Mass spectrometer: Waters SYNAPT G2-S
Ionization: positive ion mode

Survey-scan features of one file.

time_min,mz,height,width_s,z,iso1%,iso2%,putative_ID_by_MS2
2.61,428.1879,5.2e3,24,-,-,-,
2.61,170.0971,3.1e3,17,-,-,-,
2.75,525.2862,3.3e4,21,-,-,-,
2.94,261.4982,3.2e3,20,-,-,-,
3.08,186.1123,1.2e4,15,-,-,-,
3.08,250.1545,7.3e3,20,-,-,-,
3.08,225.1102,4.6e3,20,-,-,-,
3.28,120.0811,3.6e3,25,-,-,-,
3.28,216.1231,2.6e3,20,-,-,-,
3.41,363.2159,5.5e3,25,-,-,-,
3.47,239.0892,4.8e3,20,-,-,-,
3.55,273.1672,4.4e3,20,-,-,-,
3.61,229.1411,2.9e3,28,1,11,-,
3.75,205.0796,3.0e4,12,1,11,-,C11H13N2S+
3.75,164.0406,1.4e4,12,-,-,-,
3.82,362.1909,2.3e4,12,-,-,-,
4.21,241.0685,2.3e4,20,-,-,-,
4.21,384.2035,1.2e4,13,-,-,-,
4.21,185.1153,6.3e3,16,-,-,-,
4.35,179.0639,9.9e3,12,-,-,-,
4.49,193.1204,5.5e3,13,-,-,-,
4.55,236.9387,2.8e3,238,-,-,-,
4.63,167.9175,3.5e3,238,-,-,-,
4.82,195.9123,9.2e3,246,-,-,-,
4.88,113.9640,1.1e4,312,-,-,-,
4.88,191.9403,3.1e3,286,-,-,-,
5.15,229.1409,1.3e4,13,1,2,-,
5.15,208.9437,3.8e3,243,-,-,-,
5.29,137.9878,9.9e3,275,1,9,-,
5.29,428.7310,3.7e3,16,-,-,-,
5.29,151.9225,3.2e3,251,-,-,-,
5.42,268.9103,8.1e3,234,-,-,-,
5.48,190.9334,9.2e3,258,-,-,-,
5.48,245.8946,3.8e3,234,-,-,-,
5.48,218.9281,3.2e3,243,-,-,-,
5.56,755.6182,2.7e3,13,-,-,-,
5.70,233.0783,5.1e3,15,-,-,-,
5.95,715.0271,3.1e3,22,-,-,-,
6.03,466.2609,5.7e3,12,-,-,-,
6.23,847.4179,2.6e3,24,-,-,-,
